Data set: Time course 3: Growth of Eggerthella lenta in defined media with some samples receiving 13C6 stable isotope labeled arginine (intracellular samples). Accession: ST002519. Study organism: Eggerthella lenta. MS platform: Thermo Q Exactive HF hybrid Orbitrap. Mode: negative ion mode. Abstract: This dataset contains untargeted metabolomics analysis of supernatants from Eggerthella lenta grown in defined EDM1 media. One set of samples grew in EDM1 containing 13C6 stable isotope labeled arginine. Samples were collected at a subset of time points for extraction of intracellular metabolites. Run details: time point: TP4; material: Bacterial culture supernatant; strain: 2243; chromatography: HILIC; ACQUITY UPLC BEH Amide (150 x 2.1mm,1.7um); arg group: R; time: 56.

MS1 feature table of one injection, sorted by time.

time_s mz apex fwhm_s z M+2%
491 378.0375 1.2e5 3 1 -
491 231.8696 1.1e5 3 - -
491 68.9958 1.1e5 16 - -
491 173.0931 8.8e4 5 - -
491 203.9368 7.0e4 7 - -
491 478.0745 6.3e4 4 - -
491 325.9976 6.0e4 3 - -
491 132.0666 5.7e4 6 - -
491 189.9403 5.4e4 7 - -
491 395.0664 5.2e4 6 - -
491 142.9439 5.2e4 7 - -
491 207.9470 5.2e4 9 - -
491 412.0872 4.9e4 2 - -
491 149.0454 4.7e4 6 - -
491 178.0067 4.2e4 7 - -
491 202.0125 4.1e4 6 - -
491 304.0528 4.1e4 3 - -
491 188.0566 3.7e4 5 - -
491 87.0088 3.7e4 45 - -
491 230.9407 3.6e4 6 - -
491 272.9950 3.3e4 6 - -
491 329.0030 3.3e4 6 - -
491 341.0300 3.3e4 5 - -
491 332.0322 3.3e4 3 - -
491 231.9493 3.0e4 7 - -
491 178.0178 3.0e4 3 - -
491 84.9387 2.6e4 3 - -
491 222.0444 2.5e4 6 - -
491 358.0086 2.2e4 6 - -
491 196.0286 2.2e4 3 - -
491 243.9238 2.2e4 7 - -
491 130.9366 2.2e4 8 - -
491 165.0192 2.1e4 6 - -
491 215.9495 1.9e4 6 - -
491 98.9543 1.9e4 4 - -
491 300.0270 1.7e4 3 - -
491 202.9722 1.7e4 6 - -
491 290.9372 1.7e4 3 - -
491 64.7734 1.6e4 3 - -
491 546.0622 1.5e4 5 - -
491 154.9283 1.5e4 26 - -
491 126.0309 1.3e4 19 - -
492 72.0092 1.7e5 4 - -
492 304.9846 1.6e5 5 1 -
492 409.0793 1.4e5 3 1 -
492 256.9848 8.3e4 4 - -
492 327.0054 8.2e4 6 - -
492 249.9421 5.8e4 6 - -
492 275.0655 5.4e4 5 - -
492 237.1095 5.3e4 3 - -
492 129.0194 5.1e4 11 - -
492 322.0133 4.3e4 9 - -
492 216.0280 3.7e4 5 - -
492 117.6905 3.5e4 3 - -
492 118.4129 3.4e4 3 - -
492 156.9835 3.4e4 5 - -
492 214.0390 3.1e4 6 - -
492 156.9759 3.0e4 4 - -
492 288.9898 3.0e4 5 - -
492 288.0255 3.0e4 3 - -
492 80.9748 2.8e4 6 - -
492 293.1761 2.7e4 7 - -
492 431.0613 2.5e4 5 - -
492 145.0507 2.4e4 6 - -
492 468.1191 2.3e4 3 - -
492 64.7453 2.1e4 3 - -
492 189.8890 2.0e4 9 - -
492 186.8882 2.0e4 5 - -
492 293.9385 1.7e4 3 - -
492 422.0120 1.6e4 6 - -
492 132.0125 1.5e4 19 - -
492 359.0428 1.5e4 4 - -
492 85.0044 1.4e4 17 - -
492 499.0488 1.3e4 3 - -
492 215.9813 1.3e4 8 - -
493 138.9706 1.4e5 3 - -
493 143.9521 5.0e4 7 - -
493 291.9364 3.9e4 5 - -
493 292.0165 3.0e4 5 - -
493 285.9376 2.8e4 5 - -
493 267.9528 2.4e4 6 - -
493 293.0292 2.2e4 5 - -
493 137.0357 2.1e4 54 - -
493 84.0091 2.0e4 7 - -
493 256.0860 1.7e4 4 - -
493 343.0530 1.5e4 3 - -
493 165.0750 1.4e4 16 - -
493 311.9845 1.4e4 6 - -
493 138.0197 1.3e4 10 - -
493 255.0293 1.3e4 5 - -
493 213.0733 1.3e4 6 - -
493 129.9363 1.7e5 9 - -
493 176.0096 1.2e5 8 - -
493 186.9340 1.1e5 7 - -
493 185.9475 1.1e5 7 - -
493 114.9341 1.0e5 59 - -
493 157.9312 9.1e4 6 - -
493 291.0296 9.0e4 5 - -
493 405.0218 8.2e4 6 - -
493 238.0100 8.1e4 7 - -
